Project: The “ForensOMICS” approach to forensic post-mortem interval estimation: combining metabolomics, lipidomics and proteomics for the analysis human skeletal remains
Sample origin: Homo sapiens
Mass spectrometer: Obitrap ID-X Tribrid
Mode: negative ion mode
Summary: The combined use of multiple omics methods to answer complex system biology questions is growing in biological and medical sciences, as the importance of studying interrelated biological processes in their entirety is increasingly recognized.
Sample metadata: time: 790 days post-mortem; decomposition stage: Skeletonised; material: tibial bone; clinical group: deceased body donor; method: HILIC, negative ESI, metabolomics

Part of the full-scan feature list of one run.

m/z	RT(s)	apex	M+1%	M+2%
628.871	592	3.0e4	-	-
854.827	592	2.7e4	-	-
883.599	592	3.7e4	-	-
550.859	592	2.3e4	-	-
697.799	593	6.8e4	-	-
687.490	593	5.5e4	49	-
767.649	593	7.7e4	56	-
671.495	593	7.4e4	-	-
621.597	593	7.2e4	-	-
786.594	593	6.3e4	-	-
803.581	593	6.3e4	-	-
778.586	593	5.6e4	-	-
664.587	593	5.0e4	60	-
683.643	593	4.4e4	-	-
666.399	593	3.6e4	-	-
724.870	593	3.1e4	-	-
640.578	593	3.1e4	-	-
532.864	593	2.8e4	-	-
974.660	593	2.8e4	-	-
822.647	593	2.5e4	-	-
733.435	593	2.4e4	-	-
994.568	593	2.3e4	-	-
796.558	594	1.0e5	46	-
724.560	594	9.8e4	47	-
858.594	594	7.4e4	55	-
926.581	594	3.6e4	-	-
468.895	594	3.0e4	-	-
732.579	594	1.1e5	-	-
679.579	594	6.1e4	58	-
832.666	594	4.6e4	-	-
794.549	594	3.6e4	-	-
932.603	594	3.5e4	-	-
697.615	594	2.7e4	-	-
762.558	594	2.7e4	-	-
700.522	595	1.1e5	52	104
498.914	595	3.5e4	-	-
848.810	595	3.5e4	-	-
794.613	595	2.5e4	-	-
661.762	596	8.2e4	-	-
662.755	596	4.3e4	-	-
792.546	596	3.6e4	-	-
356.922	596	3.5e4	-	-
672.509	596	3.1e4	-	-
916.795	596	2.6e4	-	-
726.621	596	2.5e4	-	-
804.659	596	4.8e4	-	-
875.709	596	3.0e4	-	-
560.884	597	4.0e4	-	-
580.862	597	2.7e4	-	-
708.605	597	6.8e4	-	-
755.674	597	5.4e4	53	-
786.840	597	4.9e4	-	-
840.470	597	2.6e4	-	-
826.668	598	4.6e4	58	-
842.564	598	3.0e4	-	-
583.881	598	2.6e4	-	-
477.341	598	2.6e4	-	-
618.846	598	2.9e4	-	-
722.405	598	2.8e4	-	-
726.659	599	8.6e4	41	-
840.651	599	7.6e4	52	-
631.345	599	3.4e4	-	-
377.243	599	3.2e4	-	-
789.653	599	3.0e4	-	-
709.361	599	2.6e4	-	-
804.597	599	2.5e4	-	-
359.260	599	2.5e4	-	-
908.639	599	4.4e4	-	-
531.370	599	3.0e4	-	-
827.509	599	3.0e4	56	-
798.424	599	2.6e4	-	-
489.285	599	2.5e4	-	-
484.328	600	4.0e4	-	-
852.603	600	2.3e4	-	-
815.710	600	3.8e4	80	-
844.797	600	2.7e4	-	-
508.347	601	1.1e5	-	-
764.453	601	3.4e4	-	-
789.474	601	2.5e4	-	-
488.890	601	2.4e4	-	-
848.670	601	2.4e4	-	-
624.791	601	2.3e4	-	-
439.281	602	9.1e4	29	-
820.609	602	6.9e4	68	-
931.614	602	3.6e4	-	-
468.895	602	2.4e4	-	-
700.794	602	2.4e4	-	-
731.595	602	3.1e4	-	-
726.622	602	2.9e4	-	-
797.398	602	2.5e4	-	-
686.834	602	2.4e4	-	-
1046.766	603	3.6e4	65	-
747.428	603	2.8e4	-	-
809.615	603	5.9e4	-	-
395.263	603	2.6e4	-	-
694.778	603	2.3e4	-	-
556.804	603	2.3e4	-	-
762.623	604	7.5e4	-	-
712.627	604	6.9e4	-	-
992.636	604	3.4e4	-	-
730.550	604	3.1e4	-	-
763.458	604	3.0e4	-	-
601.375	604	2.4e4	-	-
681.506	604	8.6e4	-	-
738.659	604	4.6e4	-	-
841.725	604	3.9e4	43	-
751.407	604	3.1e4	-	-
564.818	604	2.9e4	-	-
693.537	605	7.7e4	-	-
739.662	605	3.5e4	-	-
903.600	605	3.1e4	-	-
870.700	605	2.8e4	-	-
736.604	606	5.3e4	50	-
555.476	606	8.5e4	50	-
782.594	606	5.4e4	61	-
577.865	606	2.5e4	-	-
608.319	607	2.6e4	-	-
799.591	607	6.0e4	48	-
848.618	607	4.5e4	69	-
666.636	607	4.0e4	52	-
748.562	607	3.4e4	60	-
842.602	607	3.0e4	-	-
556.876	607	2.7e4	-	-
886.709	607	2.3e4	-	-
770.601	608	3.4e4	-	-
856.560	608	3.2e4	-	-
746.564	608	3.2e4	-	-
1034.676	608	2.5e4	-	-
725.624	608	2.4e4	-	-
751.654	608	5.1e4	60	-
496.831	609	3.7e4	-	-
993.636	609	2.8e4	-	-
1077.836	609	2.6e4	88	-
772.794	609	2.4e4	-	-
810.640	610	6.3e4	45	-
664.622	610	5.1e4	62	-
759.644	610	3.7e4	-	-
778.616	610	5.8e4	42	-
727.618	610	5.1e4	-	-
648.850	610	2.3e4	-	-
774.623	611	9.1e4	55	-
738.575	611	5.2e4	54	-
693.594	611	4.3e4	-	-
724.796	611	2.6e4	-	-
788.640	611	2.4e4	-	-
714.538	611	1.1e5	41	93
816.591	611	5.4e4	59	-
854.827	611	2.8e4	-	-
768.785	611	2.7e4	-	-
887.719	612	9.5e4	69	18
746.595	612	6.2e4	-	-
747.598	612	5.7e4	-	-
810.574	612	5.0e4	63	-
634.610	612	5.0e4	52	-
724.643	612	2.9e4	-	-
846.682	612	2.8e4	-	-
745.430	612	2.5e4	-	-
719.566	613	5.4e4	-	-
1086.745	613	3.2e4	-	-
721.409	613	3.2e4	-	-
632.806	613	2.9e4	-	-
512.876	613	2.9e4	-	-
974.661	614	3.3e4	-	-
793.607	614	2.9e4	-	-
915.603	614	2.5e4	-	-
878.553	614	6.3e4	53	-
921.596	614	4.8e4	-	-
903.598	614	3.7e4	-	-
824.616	614	3.5e4	48	-
855.557	614	3.5e4	-	-
908.638	614	2.5e4	-	-
910.680	615	7.2e4	-	-
786.679	615	3.8e4	-	-
852.602	615	3.4e4	-	-
776.651	615	3.0e4	-	-
772.374	615	2.8e4	-	-
463.894	615	2.3e4	-	-
870.631	615	6.6e4	-	-
944.621	615	4.3e4	-	-
936.697	615	2.7e4	86	-
441.279	616	4.5e4	-	-
760.764	616	3.1e4	-	-
580.863	616	2.6e4	-	-
963.634	616	2.5e4	-	-
441.890	616	2.5e4	-	-
945.644	616	5.6e4	62	-
757.544	616	3.3e4	-	-
912.678	617	3.6e4	-	-
979.758	617	3.4e4	-	-
987.694	617	2.8e4	59	-
717.565	617	2.7e4	-	-
950.592	617	2.6e4	-	-
618.846	618	2.5e4	-	-
772.657	618	3.0e4	-	-
782.685	618	2.8e4	-	-
534.282	618	2.5e4	-	-
835.654	618	2.5e4	-	-
666.840	618	2.4e4	-	-
868.633	619	1.3e5	-	-
827.583	619	7.3e4	-	-
696.789	619	2.7e4	-	-
1035.677	619	2.7e4	-	-
766.780	619	3.2e4	-	-
492.897	620	4.3e4	-	-
964.631	620	2.6e4	-	-
909.677	620	9.0e4	-	-
978.761	620	4.0e4	-	-
377.243	620	3.0e4	-	-
885.713	622	1.0e5	71	-
954.702	622	2.9e4	-	-
859.695	622	2.4e4	-	-
672.604	622	1.1e5	40	38
837.715	622	8.3e4	55	-
853.701	623	2.8e4	69	-
716.630	623	9.6e4	51	42
845.699	623	4.3e4	74	-
953.700	623	3.9e4	-	-
699.623	623	3.1e4	-	-
743.649	623	3.0e4	-	-
702.614	623	2.9e4	-	-
714.840	623	2.7e4	-	-
731.596	624	1.1e5	55	-
773.659	624	5.5e4	-	-
652.623	624	4.5e4	-	-
502.857	624	4.2e4	-	-
871.632	624	3.1e4	-	-
488.322	624	2.4e4	-	-
717.566	624	2.4e4	-	-
682.589	624	3.4e4	-	-
824.657	625	8.0e4	59	-
668.610	625	5.1e4	-	-
735.542	625	2.3e4	-	-
669.613	626	3.6e4	-	-
692.618	626	1.0e5	57	-
707.610	626	9.9e4	48	-
756.462	626	7.6e4	57	29
911.728	626	7.1e4	59	-
430.926	626	4.8e4	-	-
812.617	626	4.8e4	65	-
814.561	626	3.5e4	-	-
846.640	626	2.6e4	-	-
645.852	626	2.5e4	-	-
406.305	626	2.5e4	-	-
699.841	627	1.2e5	-	-
689.480	627	1.1e5	-	-
802.657	627	6.2e4	56	-
690.474	627	5.8e4	-	-
700.855	627	5.3e4	-	-
746.600	627	4.7e4	-	-
747.598	627	4.4e4	-	-
842.560	627	3.4e4	-	-
860.698	627	1.0e5	52	-
820.579	627	8.6e4	57	37
792.607	627	6.4e4	-	-
778.594	627	4.5e4	-	-
738.658	627	4.4e4	-	-
754.589	628	8.3e4	45	-
942.809	628	6.2e4	54	-
714.632	628	5.2e4	-	-
883.598	628	3.8e4	-	-
998.687	628	3.1e4	-	-
720.569	628	2.9e4	-	-
767.574	628	2.9e4	-	-
733.439	628	2.8e4	-	-
753.591	628	8.7e4	-	-
823.539	628	5.7e4	-	-
914.603	628	4.8e4	-	-
424.909	628	4.3e4	-	-
494.151	628	3.1e4	-	-
488.889	628	2.6e4	-	-
940.628	628	2.3e4	-	-
798.508	630	3.9e4	-	-
370.159	630	3.0e4	-	-
842.792	630	2.9e4	-	-
760.525	630	2.6e4	-	-
869.757	631	3.8e4	-	-
536.197	631	2.9e4	-	-
854.826	631	2.4e4	-	-
643.374	632	2.3e4	-	-
871.634	633	2.3e4	-	-
359.261	633	2.5e4	-	-
395.263	633	2.3e4	-	-
797.506	634	7.0e4	-	-
877.744	636	2.9e4	-	-
884.600	636	2.5e4	-	-
776.635	636	8.7e4	43	-
477.341	636	2.6e4	-	-
747.660	636	2.4e4	-	-
823.616	637	9.2e4	-	-
831.742	637	4.5e4	73	-
702.624	637	3.4e4	-	-
839.613	637	3.2e4	-	-
895.772	637	3.1e4	-	-
744.568	637	2.6e4	-	-
764.637	637	8.4e4	51	-
831.652	637	2.7e4	-	-
626.791	637	2.3e4	-	-
957.646	638	4.4e4	-	-
793.608	638	3.1e4	-	-
810.625	639	7.4e4	50	-
732.568	639	3.2e4	-	-
764.454	639	2.6e4	-	-
770.685	640	9.6e4	49	-
757.664	640	4.1e4	48	-
833.563	640	5.6e4	-	-
824.542	640	4.0e4	43	-
738.658	640	2.3e4	-	-
760.657	641	6.9e4	70	29
902.574	641	4.3e4	-	-
845.700	641	3.4e4	-	-
962.631	641	3.3e4	-	-
772.794	641	3.1e4	-	-
545.313	641	2.8e4	-	-
631.345	641	2.8e4	-	-
1192.924	641	2.8e4	-	-
915.604	641	2.4e4	-	-
762.454	641	4.0e4	-	-
846.705	641	3.3e4	-	-
682.508	641	3.0e4	-	-
728.631	641	2.4e4	-	-
618.351	641	2.3e4	-	-
556.804	642	2.7e4	-	-
701.621	643	1.1e5	23	-
868.590	643	2.4e4	-	-
624.791	645	2.5e4	-	-
974.661	646	3.4e4	-	-
782.573	646	3.1e4	-	-
717.566	646	2.7e4	-	-
421.279	646	2.6e4	-	-
751.408	646	2.5e4	-	-
912.602	647	1.1e5	73	-
972.659	647	6.4e4	-	-
452.311	647	3.1e4	-	-
799.503	647	2.6e4	-	-
550.859	647	2.6e4	-	-
963.633	647	2.4e4	-	-
772.795	647	2.4e4	-	-
844.701	647	3.7e4	-	-
588.821	647	2.4e4	-	-
607.324	648	3.1e4	-	-
512.876	648	3.0e4	-	-
722.405	648	2.8e4	-	-
763.459	648	2.8e4	-	-
946.612	649	2.7e4	-	-
813.511	649	2.4e4	-	-
958.646	649	2.4e4	-	-
877.551	650	8.0e4	-	-
1044.701	650	7.6e4	-	-
1049.718	650	6.6e4	55	-
879.553	650	3.9e4	-	-
1117.706	650	3.0e4	69	-
1043.701	650	7.1e4	-	-
971.700	650	5.0e4	56	-
1111.686	650	5.0e4	68	-
1039.689	650	4.2e4	-	-
1179.675	650	3.1e4	65	-
1033.678	650	2.9e4	-	-
908.755	650	2.4e4	-	-
881.733	651	1.2e5	69	54
975.714	651	9.0e4	68	-
903.715	651	8.1e4	63	51
1178.029	651	4.4e4	88	51
855.718	651	2.8e4	-	-
377.243	652	3.3e4	-	-
955.716	652	2.8e4	52	-
887.728	653	6.5e4	67	26
700.635	653	3.4e4	-	-
756.545	653	1.1e5	-	-
710.664	653	5.6e4	-	-
754.690	654	4.1e4	68	-
744.661	654	3.6e4	-	-
774.672	654	9.1e4	59	40
784.700	655	9.9e4	46	-
917.778	655	5.9e4	49	-
670.625	655	2.7e4	-	-
518.300	655	2.4e4	-	-
939.757	655	2.4e4	-	-
680.653	656	6.4e4	38	-
871.772	657	9.7e4	61	-
728.810	657	2.3e4	-	-
790.651	657	5.4e4	52	-
1146.022	657	3.1e4	112	-
608.319	657	2.5e4	-	-
855.557	658	5.2e4	-	-
946.613	659	3.9e4	-	-
716.641	659	2.8e4	-	-
783.573	659	2.4e4	-	-
727.387	661	2.3e4	-	-
920.598	661	7.1e4	-	-
824.618	661	4.4e4	-	-
1002.652	661	2.7e4	-	-
844.630	662	6.3e4	-	-
757.544	662	4.6e4	-	-
762.766	662	2.6e4	-	-
839.613	662	2.3e4	-	-
720.408	662	5.1e4	55	-
941.593	662	2.6e4	-	-
778.592	663	2.4e4	-	-
859.772	665	2.4e4	76	-
708.824	665	6.7e4	-	-
